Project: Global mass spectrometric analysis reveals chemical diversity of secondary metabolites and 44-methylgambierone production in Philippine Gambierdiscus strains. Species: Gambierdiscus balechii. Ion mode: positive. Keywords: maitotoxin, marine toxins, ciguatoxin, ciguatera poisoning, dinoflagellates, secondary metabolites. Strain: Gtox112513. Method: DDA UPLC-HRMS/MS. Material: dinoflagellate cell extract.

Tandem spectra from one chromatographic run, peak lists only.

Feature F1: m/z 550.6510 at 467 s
105.0712(156)
107.0836(98)
107.9684(58)
109.1024(80)
110.1027(43)
131.0846(52)
160.0939(43)
179.1037(49)
198.2164(49)
278.2431(55)
296.3370(270)
297.3417(77)
298.3445(1000)
299.3526(224)
327.0800(58)
373.1381(64)
432.2223(68)
489.0548(68)

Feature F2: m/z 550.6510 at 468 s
105.0754(86)
107.9577(81)
123.1113(145)
135.0877(77)
171.0795(86)
180.0936(68)
215.0302(100)
225.9947(63)
233.0278(72)
235.0781(140)
251.1582(72)
296.3264(217)
298.3516(1000)
299.3490(335)
301.1572(81)
310.0922(81)
378.0949(81)
385.2982(68)

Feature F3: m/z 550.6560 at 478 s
100.1143(31)
103.0591(66)
110.0619(77)
119.0878(51)
120.1037(68)
128.1426(83)
157.1075(48)
159.0884(34)
215.0272(48)
233.0341(63)
285.3182(43)
296.3405(197)
297.1335(63)
298.3551(1000)
299.3596(331)
300.3623(77)
328.0799(57)
379.1938(51)

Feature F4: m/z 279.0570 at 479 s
102.0397(103)
107.0053(165)
115.0544(371)
127.0586(276)
128.0662(632)
129.0661(188)
133.0220(342)
139.0497(191)
145.0237(235)
151.0529(162)
152.0605(1000)
153.0638(393)
154.0679(169)
157.0228(342)
170.0320(342)
171.0366(287)
173.0548(184)
183.0297(195)

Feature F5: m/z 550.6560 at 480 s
105.0712(59)
107.0879(56)
107.9663(105)
119.0811(62)
135.0806(46)
147.1158(59)
164.9191(56)
167.9944(56)
285.3217(49)
296.3405(219)
297.3417(91)
298.3586(1000)
299.3561(274)
311.3221(52)
327.0763(111)
430.1871(49)
451.2024(46)
507.4782(52)

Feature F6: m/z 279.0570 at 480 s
107.0074(135)
115.0522(211)
126.0435(155)
127.0494(337)
128.0615(1000)
129.0730(208)
133.0196(261)
139.0497(135)
141.0717(168)
151.0580(155)
152.0605(868)
153.0688(558)
154.0729(231)
157.0280(188)
170.0266(356)
171.0420(231)
183.0352(224)
201.0582(158)

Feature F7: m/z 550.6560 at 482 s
101.0603(31)
110.1070(34)
121.0090(36)
129.0661(43)
152.0605(31)
157.1100(34)
229.1183(40)
256.2520(40)
275.0272(31)
294.1151(34)
296.3299(197)
297.3346(51)
298.3445(1000)
299.3526(154)
300.3623(54)
308.9835(34)
327.0763(38)
328.0687(43)

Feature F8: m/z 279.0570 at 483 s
102.0500(154)
105.0313(162)
107.0074(178)
115.0544(378)
127.0586(193)
128.0592(729)
129.0638(270)
133.0220(293)
139.0546(297)
141.0668(274)
145.0213(174)
152.0630(1000)
153.0688(788)
154.0704(228)
157.0151(375)
170.0293(537)
171.0447(262)
183.0436(212)

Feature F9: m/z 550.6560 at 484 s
107.9663(100)
108.9037(58)
121.0991(47)
127.1209(58)
144.0889(47)
155.0803(50)
167.0940(44)
170.1868(67)
174.1277(56)
199.2346(50)
296.3370(142)
297.3311(53)
298.3481(1000)
299.3490(239)
300.3517(111)
335.1142(69)
438.1681(50)
535.6005(53)

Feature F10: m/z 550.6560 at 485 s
107.0900(48)
107.9641(39)
109.1003(39)
119.0945(75)
120.0790(54)
120.9843(75)
131.0963(63)
212.2459(60)
284.0754(54)
296.3370(171)
297.3311(45)
298.3410(1000)
299.3526(219)
300.3446(75)
367.4056(51)
421.2248(42)
438.5065(57)
507.2939(48)

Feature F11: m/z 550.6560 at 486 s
107.9726(122)
121.0631(48)
145.0582(36)
149.0204(66)
156.1779(41)
161.0999(58)
189.0745(38)
229.0346(71)
282.3125(61)
296.3370(190)
297.0912(36)
297.3311(66)
298.3481(1000)
299.3490(218)
352.9841(61)
380.3541(41)
461.1968(48)
541.1884(38)

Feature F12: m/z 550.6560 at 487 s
104.9957(75)
107.9705(116)
110.0469(132)
111.0839(56)
121.0833(75)
128.0685(53)
135.1258(53)
148.0852(53)
270.1055(60)
282.2816(103)
285.2560(56)
296.3370(213)
297.3417(66)
298.3445(1000)
299.3526(188)
300.3553(85)
315.1824(56)
550.6588(110)

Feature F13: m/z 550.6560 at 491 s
105.0670(110)
107.9663(152)
117.0713(31)
158.1941(45)
167.0913(31)
169.9920(70)
186.1292(31)
207.1292(39)
282.3297(37)
296.3229(239)
297.3275(68)
298.3481(1000)
299.3561(293)
322.1696(37)

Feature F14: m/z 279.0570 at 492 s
102.0459(132)
106.9990(305)
115.0500(481)
127.0471(264)
128.0638(688)
129.0661(239)
130.0722(138)
133.0173(535)
139.0546(330)
141.0741(182)
151.0504(164)
152.0655(1000)
153.0688(651)
154.0679(230)
170.0293(440)
171.0420(239)
172.0442(132)
183.0352(358)

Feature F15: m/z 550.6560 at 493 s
105.0691(57)
107.0942(65)
107.9663(90)
109.0960(68)
114.1301(100)
117.0735(75)
142.0966(82)
156.8998(54)
162.0414(65)
184.2025(140)
218.0742(61)
296.3370(158)
298.3481(1000)
299.3419(269)
354.3309(50)
423.1797(75)
503.1823(50)
550.6588(115)

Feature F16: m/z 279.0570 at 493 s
106.0676(184)
106.9990(174)
115.0588(300)
123.0046(134)
127.0563(195)
128.0638(781)
129.0777(134)
133.0149(195)
139.0473(115)
141.0741(174)
152.0630(1000)
153.0688(495)
154.0806(160)
157.0177(123)
170.0240(257)
171.0313(348)
181.0256(147)
183.0380(294)

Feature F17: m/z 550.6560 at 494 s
105.0670(95)
107.0900(48)
107.9705(86)
169.1075(54)
184.1164(57)
205.1082(67)
259.1357(67)
296.3335(178)
297.3522(92)
298.3374(1000)
299.3455(308)
300.3482(95)
320.2042(51)
324.3622(54)
335.3614(73)
373.1578(57)
460.9464(70)
466.5334(60)

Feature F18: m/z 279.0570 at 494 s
102.0438(137)
107.0053(318)
115.0544(307)
116.0595(144)
127.0540(300)
128.0685(588)
129.0684(227)
133.0196(527)
139.0497(166)
141.0789(267)
151.0554(170)
152.0630(1000)
153.0714(772)
157.0203(220)
170.0213(509)
171.0393(433)
172.0362(134)
183.0325(336)

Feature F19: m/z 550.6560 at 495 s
107.9663(101)
109.1024(57)
111.1141(60)
114.1323(44)
119.0878(71)
148.1101(52)
149.0179(49)
173.9415(49)
182.1754(82)
233.0309(41)
277.7928(44)
296.3370(272)
298.3481(1000)
299.3455(191)
300.3694(49)
327.0763(41)
342.3064(74)
444.2494(46)

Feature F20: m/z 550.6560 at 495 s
105.0691(43)
107.9684(93)
119.0945(43)
121.1059(67)
162.1248(37)
171.1196(37)
185.0393(43)
186.0371(40)
196.0303(40)
296.3264(123)
298.3445(1000)
299.3455(219)
300.3694(56)
301.3454(35)
327.3909(56)
342.2723(37)
354.3925(45)
428.1483(48)

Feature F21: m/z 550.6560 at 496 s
103.0570(55)
107.9641(107)
114.1235(48)
123.9436(48)
132.0985(52)
135.1210(69)
135.9786(55)
145.0952(48)
173.8659(48)
183.0408(62)
184.2053(55)
217.1898(52)
221.0940(97)
296.3405(169)
298.3481(1000)
299.3455(166)
300.3588(79)
322.1953(62)

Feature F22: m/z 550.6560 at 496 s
107.0921(65)
107.9684(111)
120.0813(57)
146.0975(73)
149.0928(53)
161.0298(92)
170.1974(50)
171.1919(65)
175.1525(69)
210.1170(50)
282.1956(57)
296.3299(210)
298.3445(1000)
299.3526(401)
324.3401(61)
341.1150(73)
426.2959(53)
479.5406(103)

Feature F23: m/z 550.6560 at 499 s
105.0670(155)
107.9620(88)
120.0790(64)
123.1204(64)
149.0179(54)
163.1084(51)
173.0979(64)
194.9546(71)
219.0725(64)
251.0382(57)
280.0789(47)
282.3091(54)
296.3194(348)
297.3522(57)
298.3516(1000)
299.3419(287)
411.8667(81)
450.1772(68)

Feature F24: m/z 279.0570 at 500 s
105.0775(91)
107.0011(196)
115.0588(322)
127.0517(181)
128.0638(678)
133.0244(491)
139.0546(155)
141.0741(178)
151.0655(91)
152.0630(1000)
153.0688(553)
154.0882(105)
157.0203(214)
169.0223(114)
170.0240(389)
171.0366(202)
173.0548(135)
183.0408(433)

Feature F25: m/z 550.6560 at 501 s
105.0754(55)
109.0981(38)
125.0898(35)
138.0358(30)
152.0958(60)
158.1015(41)
173.0979(41)
193.0396(63)
233.0840(49)
274.1389(46)
289.1083(44)
296.3229(90)
297.3487(44)
298.3445(1000)
299.3596(243)
300.3588(35)
352.3885(79)
361.1419(33)

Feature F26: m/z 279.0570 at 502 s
107.0053(230)
114.0514(135)
115.0566(368)
121.0181(118)
127.0494(201)
128.0615(983)
129.0661(283)
133.0173(464)
139.0546(207)
141.0741(339)
151.0554(168)
152.0605(1000)
153.0714(546)
154.0780(138)
157.0254(339)
170.0266(290)
171.0340(474)
183.0436(332)

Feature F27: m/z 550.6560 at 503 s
107.9641(111)
109.1024(53)
122.0692(34)
128.0546(29)
135.1163(40)
179.0955(34)
209.0980(37)
212.2400(34)
218.2435(50)
253.1075(37)
282.3159(42)
291.2308(53)
296.3370(90)
297.3417(45)
298.3481(1000)
299.3526(204)
327.1392(37)
432.1882(37)

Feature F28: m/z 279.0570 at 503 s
106.0592(111)
107.0032(291)
115.0522(223)
127.0517(217)
128.0638(715)
129.0730(211)
133.0196(362)
139.0594(161)
145.0237(111)
151.0605(142)
152.0655(1000)
153.0739(251)
154.0806(124)
157.0228(235)
170.0266(353)
171.0366(344)
173.0548(164)
183.0352(427)

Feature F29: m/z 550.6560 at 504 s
104.0564(48)
107.9748(52)
115.0566(96)
121.0991(72)
131.0822(44)
150.0537(44)
214.1759(48)
223.0851(52)
237.1374(100)
246.8126(44)
283.0831(44)
296.3370(167)
297.3381(60)
298.3481(1000)
299.3561(426)
300.3517(48)
444.2063(96)
451.1719(52)

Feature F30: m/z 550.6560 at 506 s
105.0775(56)
107.0858(53)
114.1301(113)
115.0544(44)
124.1168(44)
138.1392(122)
169.0223(63)
196.1306(63)
211.2307(94)
217.1205(69)
296.3299(223)
297.3417(85)
298.3410(1000)
299.3561(182)
327.0652(50)
356.1395(56)
525.2007(53)
550.6491(113)

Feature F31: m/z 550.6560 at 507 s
105.0670(48)
107.9620(106)
112.0998(43)
114.1235(43)
123.1295(56)
133.0857(35)
147.0736(35)
149.0179(53)
153.0688(64)
197.1233(37)
278.8783(48)
289.1326(37)
296.3299(152)
297.3381(82)
298.3481(1000)
299.3632(194)
310.2652(37)
359.2081(37)

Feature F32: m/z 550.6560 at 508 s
105.0817(63)
106.9143(56)
107.9684(159)
108.0811(43)
114.1279(53)
119.0811(43)
127.0724(66)
129.0684(63)
131.0799(79)
198.9863(46)
209.8027(56)
239.1076(46)
296.3299(156)
298.3445(1000)
299.3490(205)
327.0874(46)
351.1452(53)
449.9645(50)

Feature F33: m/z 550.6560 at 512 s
105.0649(81)
109.0981(70)
121.0968(44)
131.0869(44)
139.1197(61)
159.0807(49)
169.1101(84)
173.1248(47)
213.0276(52)
232.1198(70)
235.0656(47)
296.3264(212)
297.3346(81)
298.3410(1000)
299.3384(235)
302.1736(52)
338.2716(96)
373.1381(52)

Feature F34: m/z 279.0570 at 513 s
107.0053(243)
115.0566(441)
127.0540(217)
128.0592(803)
129.0661(283)
133.0196(309)
139.0449(158)
141.0668(296)
145.0311(178)
151.0554(197)
152.0630(1000)
153.0714(497)
154.0831(161)
157.0228(316)
158.0192(141)
170.0266(530)
171.0393(517)
183.0352(428)

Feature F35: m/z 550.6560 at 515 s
105.0649(83)
107.0900(58)
114.1279(40)
128.0569(43)
134.0860(37)
159.1142(37)
189.0323(40)
260.1611(46)
296.3299(264)
297.3346(68)
298.3481(1000)
299.3526(135)
300.3623(83)
324.1337(52)
327.1022(46)
409.4577(52)
461.7067(46)
534.6113(43)

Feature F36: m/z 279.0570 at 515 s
102.0500(183)
107.0011(391)
115.0522(535)
128.0615(1000)
129.0684(257)
133.0220(574)
139.0570(461)
141.0692(278)
151.0429(200)
152.0630(870)
153.0663(604)
154.0729(235)
157.0177(261)
170.0240(317)
171.0313(391)
172.0469(187)
173.0548(239)
183.0325(413)

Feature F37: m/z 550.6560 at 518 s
107.9705(39)
121.1059(42)
127.0540(37)
142.1600(42)
147.1207(46)
171.1410(44)
182.1616(67)
231.2042(49)
234.0910(37)
268.2022(42)
271.3242(69)
280.0755(42)
296.3335(190)
297.3381(51)
298.3445(1000)
299.3490(169)
450.2380(42)
465.2173(37)

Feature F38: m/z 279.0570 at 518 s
106.0613(194)
107.0011(321)
115.0544(373)
126.0458(157)
128.0638(1000)
129.0684(239)
133.0196(407)
139.0497(205)
141.0741(317)
151.0454(231)
152.0630(839)
153.0714(746)
154.0704(172)
156.0066(164)
157.0228(362)
170.0266(332)
171.0313(231)
183.0352(295)

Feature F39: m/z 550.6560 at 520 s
106.0740(59)
107.9641(66)
143.0837(49)
145.9294(40)
172.8718(42)
176.1097(47)
184.8835(54)
211.2247(71)
257.9842(40)
296.3229(148)
297.3170(45)
298.3410(1000)
299.3490(249)
300.3553(45)
325.4022(40)
380.4459(42)
396.2387(38)
490.2365(42)

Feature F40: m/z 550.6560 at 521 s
105.0292(49)
107.0794(32)
107.9599(71)
114.1257(40)
115.0171(26)
119.0476(24)
128.0685(24)
143.0788(40)
149.0229(40)
161.1337(40)
171.1223(49)
195.0832(30)
265.1416(30)
296.3299(241)
297.3417(65)
298.3410(1000)
299.3419(249)
448.1479(32)

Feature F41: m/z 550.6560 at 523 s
107.0879(31)
107.9620(57)
123.1159(35)
128.8709(26)
173.1463(39)
192.9855(28)
211.0285(30)
243.1968(50)
246.2311(30)
283.3172(31)
296.3229(148)
297.3346(43)
298.3481(1000)
299.3455(194)
325.3616(70)
408.4439(30)
436.1702(39)
452.4158(28)

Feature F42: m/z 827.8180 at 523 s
105.0712(131)
109.1003(1000)
121.0991(542)
122.1054(137)
123.1227(476)
133.0975(202)
135.1163(303)
137.1382(238)
145.1001(137)
149.1403(137)
161.1311(125)
211.2039(214)
249.0710(303)
259.1983(143)
273.1844(220)
278.8441(125)
310.0778(155)
782.6265(149)

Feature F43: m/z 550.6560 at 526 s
107.9620(60)
126.9779(42)
130.0769(23)
190.8314(26)
196.2223(41)
233.0997(25)
260.0984(31)
261.2679(25)
296.3299(109)
297.3346(54)
298.3516(1000)
299.3490(188)
310.0670(23)
352.3924(32)
450.5072(67)
530.3572(25)
534.5970(25)
547.3604(25)

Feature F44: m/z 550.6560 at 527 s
107.0794(38)
107.9641(72)
125.0463(23)
130.0465(44)
132.9772(28)
133.1046(45)
150.9398(23)
171.8672(33)
181.0559(31)
219.1118(34)
223.8223(33)
224.0978(52)
296.3335(170)
297.3381(97)
298.3481(1000)
299.3561(156)
300.3553(80)
346.1633(27)

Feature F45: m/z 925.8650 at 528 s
105.0691(936)
107.0836(335)
107.9663(413)
109.1003(600)
117.0691(316)
119.0856(452)
123.1204(303)
131.0869(522)
133.1070(329)
135.1115(284)
137.1311(310)
145.1001(394)
161.1311(400)
185.1312(303)
537.2307(562)
538.2365(1000)
539.2291(310)
556.2472(303)

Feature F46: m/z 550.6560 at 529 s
107.9641(72)
113.1029(36)
132.9890(56)
141.1446(25)
149.9936(21)
152.1109(21)
184.8974(21)
261.1158(75)
264.1996(30)
291.8108(31)
296.3370(116)
297.1018(23)
297.3346(58)
298.3445(1000)
299.3419(127)
377.1883(21)
449.1663(23)
533.4292(21)

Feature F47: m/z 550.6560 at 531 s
107.9684(82)
133.0409(23)
163.0327(31)
185.8976(49)
294.7120(21)
296.3229(102)
297.3381(59)
298.3481(1000)
299.3455(140)
300.3482(36)
308.9044(21)
412.3817(21)

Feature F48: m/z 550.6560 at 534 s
107.9641(66)
114.1279(68)
142.0771(25)
170.1921(25)
170.8601(25)
185.0282(25)
194.0330(32)
213.0157(29)
261.9661(34)
270.3174(25)
294.1537(32)
296.3229(230)
297.3452(25)
298.3481(1000)
299.3526(191)
325.1660(35)
387.1639(39)
508.1284(28)

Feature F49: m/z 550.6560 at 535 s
107.9663(96)
114.1257(32)
145.0829(22)
193.0225(35)
215.0362(27)
222.9874(31)
243.0979(28)
247.0505(29)
294.3222(37)
296.3299(112)
297.3275(63)
298.3481(1000)
299.3561(193)
300.3588(46)
322.8531(25)
327.9502(25)
337.1398(27)
438.4208(29)

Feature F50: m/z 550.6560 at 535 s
105.0292(31)
106.0466(31)
107.9705(42)
112.9528(31)
128.1542(33)
161.1259(31)
191.0349(42)
197.0112(29)
198.0234(36)
205.0848(29)
296.3299(131)
297.3205(33)
298.3410(1000)
299.3419(194)
300.3482(36)
339.1980(38)
392.3262(40)
449.7042(33)

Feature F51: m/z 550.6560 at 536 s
107.9641(51)
114.1344(28)
131.0448(38)
152.0882(27)
163.1528(43)
184.2136(31)
184.8779(38)
194.9518(30)
198.2078(27)
277.8132(35)
296.3335(83)
297.3381(30)
298.3410(1000)
299.3490(114)
371.1764(41)
386.1983(31)
535.5910(40)
550.6491(179)

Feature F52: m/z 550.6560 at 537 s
105.0712(53)
119.9221(46)
132.0492(43)
142.8757(58)
158.9645(75)
170.1868(41)
179.9673(48)
220.0669(46)
224.2449(41)
259.1061(43)
263.0336(99)
274.9627(41)
296.3264(161)
297.3311(70)
298.3374(1000)
299.3526(198)
300.3411(41)
358.1386(123)

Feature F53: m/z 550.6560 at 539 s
104.0043(43)
120.9820(56)
123.0932(43)
131.0565(40)
172.9552(43)
182.0042(45)
191.9665(45)
209.9895(40)
229.8870(45)
271.1389(43)
291.1750(56)
296.3370(166)
297.3381(49)
298.3374(1000)
299.3490(300)
300.3411(45)
324.1485(54)
409.4618(83)

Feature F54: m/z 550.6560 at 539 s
104.9915(66)
111.9590(49)
114.1257(77)
121.0991(59)
151.1460(74)
168.0024(66)
194.9632(82)
210.2030(49)
232.7999(43)
266.0953(41)
296.3299(197)
297.3205(51)
298.3445(1000)
299.3526(125)
330.6718(43)
356.0623(49)
389.1432(77)
466.4317(46)

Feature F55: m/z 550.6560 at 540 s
107.0561(44)
130.1422(44)
149.1103(33)
184.8918(36)
195.0632(38)
210.1467(44)
245.7914(52)
248.8095(36)
291.1122(36)
296.1081(36)
296.3370(130)
298.3481(1000)
299.3349(94)
300.3411(40)
301.3419(40)
339.0359(36)
354.3886(38)
550.6491(92)

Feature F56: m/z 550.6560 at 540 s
107.0667(69)
111.0451(51)
169.9946(51)
184.8918(60)
218.8666(51)
222.0961(57)
274.8440(48)
296.3264(125)
297.3417(51)
298.3445(1000)
299.3596(257)
300.3659(66)
323.1215(57)
329.0256(69)
343.1284(48)
395.4571(51)
422.4561(48)
480.1188(51)

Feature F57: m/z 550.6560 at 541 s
114.1235(78)
151.8184(43)
158.9723(47)
179.9810(55)
184.0748(57)
205.7945(38)
249.8046(65)
268.1017(38)
289.0944(38)
296.3370(290)
297.1547(55)
297.3134(65)
298.3481(1000)
299.3596(188)
300.3588(83)
327.0134(38)
397.1882(73)
429.4787(60)

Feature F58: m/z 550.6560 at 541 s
121.0203(54)
139.9173(128)
161.0220(64)
164.9664(50)
195.9415(57)
211.0582(54)
223.0485(50)
234.1254(60)
234.8931(57)
244.9933(70)
259.8773(54)
261.9198(60)
296.3335(124)
298.3445(1000)
299.3526(325)
300.3411(50)
450.5159(60)
550.6588(171)
